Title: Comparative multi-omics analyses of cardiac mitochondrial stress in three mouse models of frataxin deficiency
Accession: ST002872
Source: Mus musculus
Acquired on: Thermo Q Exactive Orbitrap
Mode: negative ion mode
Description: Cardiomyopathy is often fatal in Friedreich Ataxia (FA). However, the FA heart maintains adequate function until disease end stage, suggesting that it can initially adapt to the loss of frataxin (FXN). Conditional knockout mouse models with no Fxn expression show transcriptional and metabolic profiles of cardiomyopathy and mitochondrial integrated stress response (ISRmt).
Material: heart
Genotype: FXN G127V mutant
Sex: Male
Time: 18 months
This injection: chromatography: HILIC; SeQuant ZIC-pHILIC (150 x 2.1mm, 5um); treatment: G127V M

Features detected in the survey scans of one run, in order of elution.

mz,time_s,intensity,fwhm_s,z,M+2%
149.988,507,4.5e4,14,-,-
121.004,507,2.4e4,91,-,-
181.009,507,2.0e4,26,-,-
188.035,507,1.7e4,24,-,-
217.083,508,4.8e4,12,-,-
154.025,508,3.3e4,11,-,-
258.984,508,2.3e4,25,-,-
131.054,508,2.1e4,21,-,-
383.983,508,2.0e4,19,-,-
218.103,508,2.0e4,16,-,-
172.025,508,1.9e4,15,-,-
139.023,508,1.9e4,47,-,-
159.041,508,1.8e4,7,-,-
100.012,508,1.7e4,14,-,-
204.000,510,6.1e4,22,-,-
301.980,510,6.0e4,21,-,-
285.026,510,2.4e4,19,-,-
169.025,510,2.3e4,99,-,-
144.038,510,2.0e4,20,-,-
172.098,510,1.8e4,50,-,-
195.933,510,1.8e4,16,-,-
232.046,510,1.4e4,12,-,-
142.998,511,8.7e4,14,-,-
237.008,511,2.4e4,27,-,-
361.989,511,2.2e4,17,-,-
222.952,511,2.2e4,16,-,-
118.030,511,1.6e4,11,-,-
156.001,511,1.3e4,12,-,-
174.019,511,1.3e4,14,-,-
360.016,512,2.6e4,24,-,-
187.038,512,2.3e4,15,-,-
144.045,512,1.9e4,101,-,-
220.996,513,6.0e4,76,-,-
202.029,513,4.5e4,20,-,-
149.988,513,4.1e4,6,-,-
456.995,513,3.4e4,25,-,-
125.900,513,2.5e4,14,-,-
234.976,513,1.8e4,15,-,-
138.028,513,1.8e4,9,-,-
148.970,513,1.6e4,14,-,-
97.041,513,1.3e4,16,-,-
136.051,513,1.2e4,11,-,-
109.034,513,1.2e4,10,-,-
213.013,515,4.1e4,11,-,-
286.003,515,3.4e4,20,-,-
138.056,515,3.2e4,128,-,-
169.087,515,3.1e4,125,-,-
286.024,515,2.6e4,10,-,-
211.082,515,2.5e4,10,-,-
109.008,515,2.3e4,9,-,-
161.010,515,2.0e4,42,-,-
270.047,515,1.7e4,5,-,-
309.015,515,1.6e4,9,-,-
210.038,516,4.7e4,11,-,-
213.124,516,4.4e4,15,-,-
168.066,516,2.0e4,121,-,-
143.054,516,1.7e4,9,-,-
146.012,516,1.6e4,40,-,-
150.948,516,1.4e4,15,-,-
125.047,516,1.4e4,17,-,-
89.115,516,1.3e4,15,-,-
108.974,516,1.1e4,10,-,-
441.017,517,4.4e4,26,-,-
152.023,517,3.3e4,16,-,-
256.996,517,2.6e4,29,-,-
149.945,517,1.8e4,31,-,-
292.031,517,1.7e4,32,-,-
108.020,517,1.7e4,7,-,-
538.997,517,1.6e4,24,-,-
223.138,517,1.5e4,7,-,-
130.060,517,1.3e4,11,-,-
219.977,518,1.1e5,26,-,-
190.026,518,2.9e4,124,-,-
236.992,518,2.3e4,26,-,-
359.014,520,9.5e4,29,-,-
203.029,520,4.1e4,31,-,-
343.037,520,3.3e4,22,-,-
284.030,520,2.5e4,25,-,-
447.034,520,2.2e4,10,-,-
523.020,520,2.1e4,12,-,-
177.048,520,1.8e4,15,-,-
120.035,520,1.6e4,11,-,-
89.047,521,1.0e5,6,-,-
374.992,521,8.0e4,31,-,-
150.001,521,5.1e4,31,-,-
263.117,521,2.1e4,9,-,-
377.966,521,1.9e4,19,-,-
177.967,521,1.8e4,12,-,-
134.036,522,2.5e4,114,-,-
109.008,522,2.3e4,7,-,-
127.998,522,1.4e4,10,-,-
113.026,522,1.4e4,20,-,-
204.026,522,1.2e4,29,-,-
202.987,523,5.9e4,78,-,-
197.057,523,1.5e4,25,-,-
101.981,523,1.3e4,12,-,-
158.126,523,1.2e4,20,-,-
209.056,523,1.1e4,11,-,-
155.010,524,1.1e5,12,-,-
195.044,524,4.5e4,11,-,-
265.030,524,2.7e4,21,-,-
148.040,524,2.5e4,104,-,-
320.062,524,1.9e4,12,-,-
168.041,524,1.7e4,17,-,-
341.016,526,2.5e4,16,-,-
177.048,526,1.9e4,9,-,-
429.050,526,1.2e4,9,-,-
127.001,527,9.8e4,87,-,-
187.010,527,3.8e4,77,-,-
182.046,527,3.4e4,141,-,-
175.025,527,2.0e4,26,-,-
302.051,527,1.9e4,6,-,-
145.062,527,1.9e4,15,-,-
305.096,527,1.6e4,7,-,-
128.018,527,1.5e4,12,-,-
199.097,527,1.5e4,22,-,-
138.039,527,1.3e4,9,-,-
218.103,527,1.2e4,11,-,-
159.041,527,1.1e4,11,-,-
191.010,527,1.1e4,6,-,-
187.109,528,3.1e4,9,-,-
180.033,528,2.3e4,10,-,-
463.214,528,2.3e4,7,-,-
89.034,528,1.8e4,7,-,-
119.025,528,1.8e4,51,-,-
193.071,528,1.6e4,7,-,-
197.045,528,1.5e4,25,-,-
89.047,529,9.3e4,19,-,-
362.130,529,6.0e4,20,1,-
187.072,529,5.9e4,16,-,-
150.001,529,4.6e4,27,-,-
278.077,529,1.9e4,17,-,-
173.118,529,1.7e4,31,-,-
152.071,529,1.4e4,9,-,-
174.012,529,1.3e4,6,-,-
277.144,529,1.2e4,9,-,-
94.972,531,8.7e4,263,-,-
89.002,531,8.3e4,24,-,-
542.329,531,6.5e4,10,1,-
183.027,531,6.4e4,16,-,-
130.014,531,3.2e4,101,-,-
544.309,531,2.8e4,7,-,-
357.180,531,2.5e4,9,-,-
518.284,531,1.8e4,6,-,-
125.900,531,1.6e4,14,-,-
72.009,531,1.6e4,35,-,-
299.091,532,9.8e4,17,-,-
190.036,532,8.0e4,23,-,-
250.129,532,5.9e4,15,-,-
209.030,532,4.6e4,17,-,-
169.098,532,4.3e4,15,-,-
228.009,532,2.9e4,22,-,-
225.055,532,2.5e4,12,-,-
243.036,532,2.5e4,17,-,-
539.213,532,1.9e4,12,-,-
154.037,532,1.8e4,12,-,-
463.228,532,1.6e4,6,-,-
241.217,532,1.4e4,6,-,-
259.013,533,4.5e4,20,-,-
218.140,533,3.5e4,15,-,-
149.989,533,3.3e4,62,-,-
201.088,533,3.0e4,14,-,-
217.119,533,2.4e4,10,-,-
159.102,533,2.1e4,105,-,-
192.023,533,1.9e4,22,-,-
168.041,533,1.8e4,56,-,-
204.124,533,1.5e4,11,-,-
166.026,533,1.4e4,17,-,-
171.077,534,2.4e4,16,-,-
128.040,534,2.0e4,22,-,-
177.047,534,2.0e4,60,-,-
165.055,534,1.4e4,11,-,-
244.985,534,1.3e4,10,-,-
155.082,534,1.2e4,7,-,-
378.108,536,7.9e4,20,1,-
156.991,536,7.6e4,96,-,-
210.983,536,6.5e4,19,-,-
129.970,536,2.9e4,98,-,-
119.039,536,2.2e4,101,-,-
119.031,536,2.0e4,63,-,-
125.900,536,1.9e4,17,-,-
228.084,536,1.9e4,15,-,-
460.098,536,1.3e4,15,-,-
308.115,537,3.2e4,7,-,-
242.052,537,3.0e4,20,-,-
239.140,537,2.8e4,37,-,-
149.010,537,2.2e4,88,-,-
119.030,537,2.1e4,87,-,-
173.056,537,1.8e4,25,-,-
89.140,537,1.7e4,16,-,-
325.039,537,1.7e4,20,-,-
83.014,537,1.6e4,10,-,-
163.999,537,1.6e4,37,-,-
106.041,537,1.3e4,10,-,-
201.077,537,1.1e4,16,-,-
341.171,538,6.7e4,11,-,-
460.111,538,3.1e4,20,-,-
423.175,538,2.5e4,9,-,-
166.054,538,2.5e4,73,-,-
198.090,538,2.3e4,6,-,-
144.981,538,1.6e4,83,-,-
156.001,538,1.5e4,9,-,-
354.063,538,1.4e4,17,-,-
172.025,538,1.4e4,17,-,-
130.060,538,1.4e4,14,-,-
165.041,538,1.0e4,12,-,-
249.126,539,4.9e4,11,-,-
217.029,539,4.5e4,15,-,-
219.007,539,3.1e4,82,-,-
173.045,539,3.0e4,117,-,-
207.045,539,1.6e4,10,-,-
205.025,539,1.5e4,27,-,-
100.012,539,1.4e4,20,-,-
193.062,539,1.2e4,15,-,-
135.031,541,5.7e4,58,-,-
140.986,541,4.6e4,12,-,-
272.054,541,3.1e4,15,-,-
148.015,541,2.7e4,104,-,-
139.999,541,2.7e4,67,-,-
128.040,541,2.2e4,60,-,-
237.098,541,2.0e4,12,-,-
183.041,541,1.2e4,25,-,-
338.056,542,4.3e4,14,-,-
154.026,542,4.0e4,83,-,-
180.095,542,3.0e4,11,-,-
109.007,542,2.4e4,49,-,-
196.025,542,1.7e4,27,-,-
246.057,542,1.7e4,20,-,-
209.024,542,1.6e4,11,-,-
199.134,542,1.3e4,14,-,-
262.069,543,9.0e4,14,-,-
166.072,543,5.2e4,17,-,-
322.078,543,3.2e4,10,-,-
343.037,543,3.0e4,40,-,-
155.071,543,2.5e4,102,-,-
360.016,543,2.5e4,37,-,-
420.059,543,2.5e4,12,-,-
160.040,543,2.1e4,57,-,-
121.041,543,2.0e4,82,-,-
216.087,543,1.9e4,89,-,-
344.072,543,1.5e4,12,-,-
201.016,543,1.1e4,12,-,-
98.967,544,6.8e4,24,-,-
159.077,544,2.0e4,21,-,-
238.025,544,1.8e4,11,-,-
234.976,544,1.8e4,30,-,-
218.103,544,1.1e4,12,-,-
120.066,546,9.1e4,17,-,-
374.992,546,8.1e4,33,-,-
456.995,546,4.2e4,36,-,-
178.978,546,4.2e4,46,-,-
174.829,546,2.0e4,11,-,-
218.999,546,1.9e4,65,-,-
231.036,546,1.5e4,12,-,-
181.084,546,1.3e4,7,-,-
170.833,547,8.8e4,14,-,-
168.836,547,6.0e4,12,-,-
92.928,547,5.2e4,16,-,-
172.830,547,4.0e4,14,-,-
94.925,547,3.5e4,15,-,-
258.984,547,2.8e4,42,-,-
138.023,547,2.1e4,15,-,-
257.019,547,1.4e4,9,-,-
256.996,548,3.9e4,44,-,-
425.040,548,2.0e4,29,-,-
338.998,548,2.0e4,42,-,-
137.967,548,1.5e4,54,-,-
121.944,549,5.7e4,19,-,-
194.955,549,4.7e4,32,-,-
180.096,549,2.0e4,7,-,-
132.057,549,1.6e4,7,-,-
359.014,550,9.7e4,42,-,-
176.981,550,8.5e4,46,-,-
141.011,550,2.1e4,55,-,-
150.948,550,1.6e4,36,-,-
334.970,550,1.5e4,28,-,-
350.947,550,1.4e4,15,-,-
106.981,550,1.4e4,10,-,-
381.009,552,8.2e4,44,-,-
118.969,552,5.8e4,49,-,-
164.994,552,3.0e4,102,-,-
137.010,552,2.3e4,93,-,-
206.994,552,2.1e4,14,-,-
197.045,552,1.7e4,18,-,-
168.914,552,1.3e4,11,-,-
168.078,553,1.1e5,13,-,-
209.969,553,4.9e4,18,-,-
182.950,553,2.5e4,14,-,-
125.900,553,1.6e4,10,-,-
119.025,553,1.6e4,8,-,-
219.992,553,1.5e4,10,-,-
441.017,554,6.1e4,41,1,-
166.014,554,3.2e4,122,-,-
538.997,554,1.9e4,39,-,-
109.001,554,1.8e4,15,-,-
282.980,554,1.6e4,10,-,-
143.054,554,1.5e4,27,-,-
125.991,554,1.4e4,9,-,-
83.014,554,1.4e4,13,-,-
250.081,554,1.2e4,8,-,-
167.035,556,5.7e4,38,-,-
132.982,556,5.1e4,49,-,-
274.962,556,4.4e4,44,-,-
157.062,556,3.8e4,18,-,-
517.003,556,1.5e4,13,-,-
125.047,556,1.4e4,26,-,-
145.062,557,3.3e4,14,-,-
141.023,557,2.0e4,14,-,-
220.032,557,2.0e4,13,-,-
211.036,557,1.8e4,58,-,-
276.958,557,1.8e4,34,-,-
177.982,557,1.5e4,8,-,-
128.018,557,1.4e4,42,-,-
173.093,558,9.3e4,14,-,-
89.047,558,6.3e4,30,-,-
523.020,558,2.9e4,40,-,-
285.026,558,2.4e4,47,-,-
108.996,558,2.2e4,25,-,-
397.028,558,1.6e4,12,-,-
167.021,558,1.4e4,32,-,-
173.118,558,1.4e4,25,-,-
201.088,558,1.3e4,9,-,-
107.025,558,1.3e4,13,-,-
136.026,558,1.2e4,6,-,-
149.045,559,5.6e4,17,-,-
284.030,559,2.9e4,46,-,-
214.996,559,2.8e4,21,-,-
321.043,559,2.0e4,17,-,-
475.156,559,1.8e4,9,-,-
599.006,559,1.5e4,13,-,-
158.034,559,1.2e4,12,-,-
263.035,561,1.6e4,24,-,-
315.026,561,1.4e4,13,-,-
239.040,562,5.5e4,18,-,-
190.072,562,2.3e4,10,-,-
171.066,563,6.8e4,32,-,-
97.004,563,1.6e4,18,-,-
159.041,563,1.5e4,42,-,-
242.014,563,1.3e4,17,-,-
175.025,563,1.2e4,35,-,-
144.992,563,1.1e4,9,-,-
192.088,565,5.1e4,16,-,-
114.031,565,4.0e4,23,-,-
100.961,565,3.2e4,82,-,-
157.025,565,2.5e4,31,-,-
125.900,565,1.8e4,13,-,-
145.041,565,1.7e4,41,-,-
260.981,565,1.5e4,35,-,-
271.105,565,1.2e4,14,-,-
356.964,566,2.6e4,35,-,-
263.012,566,2.0e4,36,-,-
241.217,566,1.5e4,50,-,-
463.012,567,3.1e4,37,-,-
340.987,567,2.0e4,39,-,-
141.023,567,2.0e4,8,-,-
173.057,567,1.8e4,10,-,-
191.035,567,1.6e4,22,-,-
417.571,567,1.5e4,18,-,-
193.062,567,1.2e4,9,-,-
148.023,567,1.2e4,14,-,-
383.983,567,1.1e4,9,-,-
244.067,568,6.7e4,18,-,-
365.031,568,6.4e4,44,1,-
219.977,568,4.5e4,39,-,-
316.116,568,1.9e4,9,-,-
352.104,568,1.7e4,24,-,-
250.145,568,1.5e4,36,-,-
106.041,568,1.5e4,12,-,-
168.033,568,1.5e4,7,-,-
305.023,570,3.6e4,44,-,-
447.034,570,2.6e4,40,-,-
301.980,570,2.2e4,35,-,-
241.093,570,1.6e4,13,-,-
89.027,571,1.0e5,32,-,-
89.047,571,4.4e4,14,-,-
150.042,571,2.4e4,58,-,-
204.000,571,2.3e4,46,-,-
177.048,571,2.1e4,55,-,-
175.072,571,2.1e4,14,-,-
150.001,572,4.9e4,48,-,-
109.008,572,2.4e4,62,-,-
172.958,572,2.2e4,46,-,-
149.988,574,4.6e4,83,-,-
235.953,574,3.8e4,16,-,-
208.934,574,2.0e4,42,-,-
152.996,575,6.9e4,61,-,-
194.906,575,3.9e4,29,-,-
202.029,575,2.7e4,12,-,-
209.056,575,1.1e4,16,-,-
277.144,575,1.1e4,9,-,-
236.992,576,2.1e4,40,-,-
286.003,576,1.5e4,18,-,-
171.077,576,1.4e4,12,-,-
146.012,576,1.4e4,17,-,-
115.022,576,1.3e4,11,-,-
168.836,576,1.1e4,8,-,-
164.039,578,5.6e4,13,-,-
136.891,578,2.9e4,32,-,-
246.981,578,2.1e4,36,-,-
136.991,578,1.3e4,13,-,-
